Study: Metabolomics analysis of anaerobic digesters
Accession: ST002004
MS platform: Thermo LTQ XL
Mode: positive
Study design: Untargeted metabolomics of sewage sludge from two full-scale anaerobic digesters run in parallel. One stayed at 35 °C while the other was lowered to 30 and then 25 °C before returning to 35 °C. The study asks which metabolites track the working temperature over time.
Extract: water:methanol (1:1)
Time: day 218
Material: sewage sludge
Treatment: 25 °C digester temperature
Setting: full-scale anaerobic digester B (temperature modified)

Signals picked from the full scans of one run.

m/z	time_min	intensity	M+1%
455.160	5.87	1.0e4	-
181.028	5.88	2.2e4	-
469.203	5.88	1.2e4	-
515.200	5.88	8.7e3	-
318.300	5.90	1.0e5	-
553.209	5.90	2.4e4	-
207.159	5.90	1.0e4	-
266.053	5.91	2.0e5	7
496.197	5.91	2.8e4	-
493.143	5.91	1.9e4	-
96.921	5.93	1.5e4	-
455.206	5.93	1.4e4	-
112.055	5.93	1.3e4	-
250.079	5.94	3.9e4	13
246.242	5.94	1.1e4	-
495.194	5.96	1.2e5	-
286.150	5.96	8.9e4	-
104.992	5.96	2.0e4	-
456.191	5.97	3.6e5	9
371.052	5.97	8.8e3	-
535.199	6.00	1.6e4	-
345.176	6.00	8.9e3	-
230.102	6.00	8.2e3	-
254.175	6.02	2.5e4	-
455.174	6.02	1.8e4	-
455.202	6.02	1.8e4	-
228.093	6.02	1.7e4	-
152.053	6.02	1.4e4	-
230.247	6.02	1.2e4	-
95.024	6.02	8.0e3	-
120.966	6.03	2.3e4	-
60.044	6.05	2.4e5	-
113.047	6.05	1.5e4	-
152.959	6.05	1.2e4	-
269.100	6.05	9.4e3	-
455.207	6.06	1.0e4	-
533.149	6.06	1.0e4	-
112.053	6.08	2.6e4	-
325.072	6.08	1.1e4	-
463.302	6.08	9.8e3	-
459.350	6.09	1.4e4	-
362.326	6.09	8.2e3	-
290.085	6.11	4.2e4	-
124.086	6.11	1.7e4	-
590.424	6.11	9.9e3	-
244.263	6.11	8.6e3	-
269.107	6.12	5.0e4	-
493.296	6.12	2.6e4	37
475.309	6.12	2.1e4	-
475.345	6.12	1.6e4	-
120.966	6.12	1.2e4	-
511.395	6.14	9.1e4	-
475.341	6.14	3.0e4	-
475.314	6.14	2.6e4	-
152.059	6.14	2.0e4	-
511.188	6.14	2.0e4	-
475.305	6.14	1.6e4	-
164.107	6.14	1.1e4	-
174.038	6.14	9.8e3	-
153.053	6.15	1.4e4	-
342.212	6.15	1.2e4	-
60.044	6.17	2.7e5	-
286.118	6.17	1.4e4	-
308.057	6.17	1.3e4	-
526.430	6.17	1.2e4	-
498.402	6.17	8.3e3	-
190.012	6.18	2.9e4	-
183.062	6.18	9.6e3	-
152.959	6.18	8.3e3	-
101.071	6.20	1.6e5	-
512.398	6.20	2.9e4	-
476.305	6.20	2.1e4	-
498.400	6.20	1.2e4	-
394.352	6.20	1.1e4	-
300.201	6.20	8.2e3	-
306.059	6.21	2.0e5	9
104.992	6.21	3.3e4	-
113.054	6.21	2.0e4	-
553.210	6.21	1.5e4	-
497.234	6.21	9.3e3	-
165.109	6.23	2.8e4	-
152.059	6.23	1.5e4	-
95.024	6.23	8.1e3	-
326.378	6.24	1.2e5	-
471.182	6.24	8.1e4	20
268.099	6.24	9.3e3	-
326.157	6.27	1.7e4	-
286.310	6.27	1.4e4	-
113.071	6.27	1.3e4	-
327.381	6.29	3.2e4	-
96.921	6.29	1.2e4	-
60.044	6.32	3.1e5	2
56.049	6.32	8.9e3	-
244.092	6.33	3.5e5	6
101.071	6.33	3.1e5	-
79.989	6.33	2.7e5	-
104.992	6.33	2.2e4	-
487.177	6.33	2.0e4	26
266.074	6.33	1.4e4	-
302.145	6.33	1.3e4	-
